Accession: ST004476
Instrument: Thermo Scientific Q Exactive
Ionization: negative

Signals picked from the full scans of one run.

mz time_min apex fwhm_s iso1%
125.900 6.13 1.0e6 7 -
125.899 6.13 6.5e5 8 -
123.902 6.14 2.6e6 7 -
87.009 6.14 5.8e5 13 -
112.986 6.16 1.3e6 6 2
83.025 6.16 1.3e6 9 4
115.040 6.16 1.2e6 195 -
92.975 6.16 7.5e5 17 -
132.868 6.17 1.5e6 6 -
134.865 6.17 8.0e5 6 -
134.866 6.17 5.6e5 6 -
146.966 6.19 4.6e6 2 -
141.070 6.19 2.3e6 3 -
126.905 6.19 8.5e5 5 -
162.940 6.19 6.6e5 6 -
238.994 6.20 2.9e6 3 5
99.006 6.20 1.2e6 3 -
179.038 6.21 4.4e6 2 4
143.991 6.21 4.3e6 4 -
119.017 6.21 3.7e6 3 3
320.997 6.21 3.4e6 4 8
127.997 6.21 1.2e6 2 -
403.000 6.22 1.9e6 4 15
485.002 6.22 1.1e6 3 -
567.006 6.22 6.9e5 3 21
649.009 6.22 5.3e5 4 13
140.963 6.23 8.2e6 4 -
222.912 6.23 1.1e6 3 -
304.850 6.23 7.7e5 3 -
225.994 6.23 5.8e5 6 -
99.006 6.25 1.1e6 3 -
821.002 6.25 7.6e5 19 -
141.017 6.26 1.5e9 23 4
116.972 6.26 2.5e6 11 -
387.273 6.26 7.9e5 4 -
224.023 6.27 2.2e7 17 -
223.128 6.27 1.8e6 3 -
574.993 6.27 9.5e5 21 -
280.978 6.27 5.4e5 6 -
553.011 6.27 4.9e5 19 -
198.975 6.27 4.7e5 8 -
306.026 6.28 2.8e7 15 -
127.001 6.28 3.8e6 25 -
222.913 6.28 2.2e6 6 -
304.851 6.28 1.8e6 6 -
674.036 6.28 1.7e6 8 52
386.780 6.28 1.0e6 8 -
373.010 6.28 7.7e5 11 -
891.024 6.28 5.1e5 6 -
809.021 6.28 5.1e5 6 -
551.032 6.30 6.4e7 10 14
633.035 6.30 3.6e7 9 16
715.038 6.30 2.3e7 9 19
797.041 6.30 1.0e7 9 22
141.070 6.30 8.7e6 3 -
879.043 6.30 6.2e6 8 24
838.042 6.30 2.3e6 6 26
209.004 6.30 8.9e5 13 -
961.547 6.30 6.2e5 4 145
633.536 6.30 4.9e5 7 -
223.020 6.31 3.3e8 17 -
305.023 6.31 3.1e8 15 -
387.026 6.31 2.0e8 12 10
469.029 6.31 1.1e8 11 12
307.027 6.31 4.9e6 13 -
961.046 6.31 2.8e6 8 32
127.997 6.31 2.4e6 7 -
756.039 6.31 2.3e6 8 52
920.045 6.31 1.6e6 6 75
118.970 6.31 1.0e6 10 -
879.545 6.31 9.9e5 7 149
797.543 6.31 9.8e5 9 -
838.543 6.31 9.2e5 7 63
727.019 6.31 7.9e5 10 -
141.965 6.31 4.7e5 11 -
291.007 6.32 1.2e6 11 -
387.269 6.32 9.1e5 4 -
141.071 6.33 1.2e7 4 -
82.003 6.33 6.0e5 6 -
223.128 6.33 2.1e6 3 4
305.195 6.33 1.7e6 3 -
222.914 6.33 1.4e6 2 -
143.023 6.33 1.1e6 19 -
99.006 6.33 8.5e5 3 -
850.023 6.33 5.4e5 8 -
604.014 6.33 5.3e5 9 47
141.071 6.35 7.7e6 3 -
225.024 6.35 4.1e6 17 -
140.963 6.36 1.2e7 3 5
738.999 6.36 1.0e6 17 -
715.539 6.36 1.0e6 8 -
903.004 6.36 8.2e5 16 32
686.017 6.36 8.0e5 10 57
645.015 6.36 7.7e5 17 -
509.021 6.37 8.3e5 20 -
768.020 6.37 6.4e5 10 34
985.006 6.37 5.1e5 11 -
141.071 6.38 1.2e7 3 5
223.127 6.38 1.9e6 3 -
305.193 6.38 1.5e6 4 10
222.914 6.39 1.2e6 8 7
304.854 6.40 1.1e6 6 -
386.784 6.40 4.9e5 6 -
141.071 6.41 1.0e7 6 -
140.963 6.41 9.9e6 3 -
141.070 6.43 1.0e7 4 -
656.996 6.43 9.4e5 19 -
99.006 6.44 1.2e6 6 -
345.015 6.45 3.4e6 22 11
427.018 6.45 1.9e6 21 13
118.051 6.45 1.1e6 2 -
140.963 6.46 1.1e7 10 -
263.012 6.46 3.3e6 24 -
410.987 6.46 8.0e5 22 -
181.009 6.47 2.8e6 20 -
105.989 6.47 1.2e6 6 -
492.990 6.47 6.6e5 22 8
119.017 6.47 1.5e6 7 -
141.071 6.48 8.7e6 3 -
127.997 6.49 1.9e6 4 -
89.024 6.52 1.4e6 7 -
142.996 6.54 5.8e5 20 -
140.963 6.55 7.0e6 3 3
99.006 6.55 1.6e6 18 -
119.017 6.56 2.9e6 5 -
282.057 6.56 1.3e6 9 -
307.997 6.56 6.0e5 14 -
390.001 6.56 5.9e5 16 -
127.997 6.58 1.2e6 5 -
446.063 6.58 7.1e5 7 17
225.994 6.58 7.1e5 16 -
200.054 6.59 7.1e6 8 6
364.060 6.59 9.5e5 7 12
118.005 6.59 4.8e5 6 -
141.071 6.60 5.0e6 3 -
143.991 6.62 6.2e6 15 3
179.038 6.62 5.3e6 8 6
119.017 6.62 4.7e6 5 4
259.091 6.62 6.0e5 4 15
118.051 6.62 1.1e7 12 5
140.964 6.62 4.1e6 3 -
203.028 6.62 3.5e6 4 4
92.975 6.62 4.9e5 11 -
141.070 6.64 4.4e6 5 -
126.905 6.64 5.5e5 5 -
149.944 6.64 5.3e5 14 -
112.986 6.64 5.3e5 3 -
147.946 6.65 1.1e6 14 -
92.975 6.67 4.9e5 3 -
156.991 6.69 2.0e6 23 -
234.976 6.69 9.9e5 20 6
146.966 6.70 1.9e7 5 0
140.963 6.70 2.7e6 3 -
126.905 6.71 8.2e5 10 -
119.017 6.71 5.0e5 5 -
217.003 6.72 1.1e6 15 6
140.963 6.73 2.1e6 5 -
125.899 6.73 6.6e5 48 -
134.865 6.74 6.9e5 6 -
92.975 6.74 5.9e5 193 -
141.071 6.75 2.0e6 3 -
132.868 6.75 1.3e6 6 -
140.962 6.75 7.8e5 2 -
134.866 6.75 4.9e5 6 -
141.071 6.77 1.4e6 3 -
105.989 6.78 8.5e6 190 0
85.999 6.79 1.7e6 166 -
245.043 6.85 5.3e5 6 6
140.963 6.85 5.2e5 9 -
74.024 6.98 2.1e6 18 3
165.019 7.01 8.5e5 10 8
184.025 7.02 6.5e5 9 7
96.045 7.02 6.5e5 8 5
140.035 7.02 5.5e5 9 9
119.017 7.03 5.0e5 5 -
119.017 7.08 4.9e5 5 -
195.051 7.15 2.8e6 15 6
227.065 7.15 1.4e6 21 7
127.051 7.17 2.0e6 16 -
230.039 7.17 1.8e6 22 6
313.113 7.17 1.6e6 14 -
128.035 7.17 1.2e6 17 -
119.017 7.17 5.0e5 4 -
145.062 7.18 4.3e7 16 6
208.057 7.20 5.1e5 17 8
146.065 7.26 1.9e6 7 -
119.017 7.29 5.3e5 4 -
145.014 7.35 3.5e6 9 5
104.035 7.36 7.5e6 23 4
101.024 7.36 1.0e6 19 5
184.025 7.39 1.2e6 8 8
140.035 7.39 1.0e6 8 8
96.045 7.40 1.0e6 8 -
138.020 7.40 6.2e5 38 7
182.009 7.41 6.1e5 9 8
214.048 7.46 5.5e5 16 -
189.013 7.50 6.2e5 24 -
118.005 7.53 8.1e5 374 -
115.004 7.58 3.9e6 12 5
119.017 7.58 5.5e5 25 -
316.116 7.63 1.9e6 16 9
242.080 7.63 4.8e5 14 -
283.264 7.71 7.7e5 103 -
179.038 7.73 5.0e5 100 -
174.088 7.73 4.7e5 17 -
188.056 7.74 1.0e6 9 7
119.017 7.95 5.5e5 17 -
214.049 8.01 3.6e6 16 6
152.002 8.01 9.8e5 19 3
188.056 8.11 2.0e6 8 7
179.056 8.15 1.8e6 12 6
239.077 8.15 1.7e6 13 9
255.233 8.16 1.2e6 348 -
242.052 8.16 6.5e5 13 6
242.176 8.20 5.1e5 100 15
117.019 8.23 4.1e6 7 5
119.017 8.26 5.1e5 5 -
147.030 8.27 1.5e6 6 6
83.025 8.29 1.6e6 143 -
168.028 8.29 8.0e5 16 5
119.017 8.30 5.3e5 4 -
119.018 8.35 5.0e5 3 -
228.049 8.35 5.0e5 15 -
231.023 8.36 1.0e6 14 -
288.120 8.37 2.9e6 8 11
146.046 8.40 3.8e7 10 0
102.056 8.40 3.5e6 10 5
128.035 8.40 2.7e6 11 6
147.049 8.40 2.3e6 9 15
103.004 8.40 1.9e6 27 4
209.041 8.40 6.5e5 8 5
166.014 8.40 5.8e5 12 8
315.081 8.41 1.2e6 9 10
121.030 8.43 2.0e6 226 -
307.080 8.46 7.5e5 5 -
123.902 8.48 7.2e6 45 -
98.025 8.48 1.5e6 18 5
127.897 8.48 1.1e6 44 -
114.936 8.49 1.0e6 127 -
119.017 8.49 5.1e5 11 -
116.935 8.49 4.8e5 86 -
133.014 8.50 5.1e7 12 5
306.076 8.50 1.3e7 10 11
115.004 8.50 3.5e6 15 5
328.058 8.53 1.0e6 13 10
125.900 8.56 5.4e6 37 -
132.030 8.64 1.9e6 16 4
160.061 8.65 9.0e5 8 -
119.017 8.73 5.3e5 12 -
146.966 8.84 3.5e6 21 -
119.017 8.86 5.2e5 12 -
217.003 8.88 5.9e5 64 -
304.115 8.89 5.2e5 9 10
96.960 9.06 4.5e7 6 0
194.927 9.06 1.1e7 4 0
216.909 9.07 1.5e6 9 -
174.937 9.08 5.5e5 7 -
119.018 9.15 4.9e5 4 -
110.985 9.17 1.0e6 10 -
146.966 9.17 7.4e5 7 -
346.056 9.24 7.4e5 8 11
119.017 9.24 5.7e5 7 -
606.074 9.25 2.3e6 5 16
302.533 9.25 6.3e5 6 -
88.988 9.30 8.0e5 42 -
171.006 9.32 4.3e6 8 3
662.102 9.32 2.1e6 8 22
333.059 9.34 7.7e5 7 8
119.017 9.41 6.5e5 14 -
300.049 9.47 5.7e5 9 9
173.009 9.52 3.7e6 7 7
129.019 9.52 9.5e5 8 6
565.047 9.53 3.1e6 7 15
323.028 9.53 1.3e6 8 9
179.038 9.57 5.7e5 86 -
275.125 9.69 9.0e5 8 11
119.018 9.72 6.1e5 3 -
158.939 9.73 7.0e5 20 -
116.929 9.74 3.7e6 20 -
194.906 9.74 1.7e6 24 -
270.003 9.74 4.7e5 72 -
134.895 9.76 9.7e5 21 -
426.022 9.80 9.5e5 15 9
119.018 9.81 5.7e5 4 -
191.020 9.86 1.2e6 18 7
259.022 9.91 6.6e5 15 7
121.031 10.23 1.7e6 301 -
146.966 10.28 2.4e6 52 -
119.017 10.28 7.0e5 20 -
121.031 10.38 1.7e6 3 -
505.988 10.51 2.4e6 32 10
579.027 10.53 7.5e5 7 16
191.020 10.57 3.9e6 16 8
259.022 10.58 9.4e5 12 6
273.002 10.72 1.7e6 10 6
96.960 10.72 5.1e5 5 -
370.978 10.72 4.8e5 9 8
196.895 10.78 8.7e5 42 -
96.960 10.78 5.9e5 4 -
119.017 10.82 5.4e5 4 -
96.961 10.83 6.1e5 4 -
96.970 10.86 3.5e7 56 0
119.017 10.87 5.3e5 2 -
78.959 10.91 5.3e6 56 -
176.936 10.91 1.1e6 43 -
194.946 10.93 3.0e6 45 -
119.017 10.93 5.5e5 4 -
292.923 10.94 1.6e6 38 -
96.960 11.05 5.0e5 4 -
119.018 11.05 4.8e5 4 -
96.960 11.13 5.0e5 10 -
131.083 11.17 1.6e6 51 -
119.018 11.20 5.2e5 2 -
119.018 11.39 5.2e5 5 -
168.043 11.43 5.7e5 40 -
242.080 11.48 1.5e6 42 -
119.018 11.53 5.3e5 3 -
333.028 11.55 1.0e6 11 21
305.069 11.55 5.5e5 11 19
334.026 11.55 4.8e5 12 21
125.900 11.56 1.3e6 70 15
119.017 11.56 6.2e5 14 -
667.064 11.57 1.1e6 12 -
611.145 11.57 8.7e5 16 -
119.018 11.63 5.4e5 3 -
119.018 11.70 5.3e5 2 -
119.018 11.82 5.6e5 3 -
159.965 12.06 7.8e5 207 -
119.018 12.13 5.3e5 2 -
119.018 12.24 5.5e5 4 -
216.928 12.31 5.8e5 183 -
119.017 12.32 6.2e5 7 -
119.018 12.35 5.6e5 4 -
145.098 12.44 5.4e6 24 -
119.018 12.60 5.4e5 4 -
125.900 12.67 2.1e6 33 -
119.017 12.72 5.5e5 5 -
119.017 12.76 5.2e5 3 -
146.966 12.77 5.5e5 28 -
119.017 12.81 5.6e5 4 -
119.017 12.84 5.5e5 5 -
103.004 12.94 5.9e5 9 -
88.988 12.99 8.9e5 14 2
96.960 13.00 8.4e5 5 -
179.038 13.01 6.0e5 147 -
125.900 13.02 7.6e5 108 -
96.960 13.05 1.0e6 8 -
119.018 13.05 6.6e5 3 -
196.895 13.09 1.1e6 15 -
194.906 13.10 1.0e6 131 -
119.018 13.14 6.9e5 3 -
121.031 13.29 1.7e6 19 -
179.038 13.39 6.7e5 71 -
121.031 13.58 1.7e6 15 -
121.030 13.66 1.7e6 26 -
119.017 13.69 7.7e5 35 -
121.031 13.78 1.7e6 4 -
121.031 13.96 2.1e6 2 -
121.031 13.96 1.7e6 31 -
121.031 14.08 1.6e6 4 -
119.018 14.14 7.4e5 2 -
121.031 14.22 1.7e6 4 -
121.030 14.29 1.7e6 9 -
119.018 14.30 6.7e5 3 -
121.031 14.64 1.7e6 18 -
121.030 14.72 1.8e6 19 -
235.953 14.86 7.5e5 110 -
121.031 14.95 1.7e6 7 -
119.017 14.95 8.1e5 58 -
121.031 15.14 1.5e6 5 -
146.966 15.16 1.1e6 101 -
121.030 15.19 1.7e6 5 -
121.031 15.22 1.5e6 4 -
125.900 15.24 1.4e6 27 -
119.018 15.27 7.0e5 2 -
121.030 15.35 1.8e6 7 -
178.973 15.35 5.1e5 434 -
118.993 15.35 4.9e5 4 -
121.030 15.36 2.5e6 24 -
217.003 15.36 6.6e5 25 -
147.946 15.37 1.1e6 372 -
149.945 15.41 4.7e5 357 -
125.900 15.43 2.0e6 7 9
119.018 15.43 5.1e5 3 -
119.017 15.47 6.2e5 8 -
119.035 15.51 6.6e7 166 5
75.008 15.51 6.7e6 2 2
130.087 15.51 6.4e6 5 6
134.047 15.51 5.9e6 9 6
180.088 15.51 3.3e6 13 5
162.077 15.51 2.4e6 5 5
124.040 15.51 1.1e6 2 6
103.040 15.51 1.1e6 2 4
222.098 15.51 9.4e5 3 8
125.900 15.51 8.3e5 142 -
117.020 15.51 6.9e5 16 -
148.061 15.51 5.5e5 12 -
98.025 15.51 5.0e5 5 -
116.072 15.52 4.0e6 5 5
133.014 15.53 7.0e5 13 5
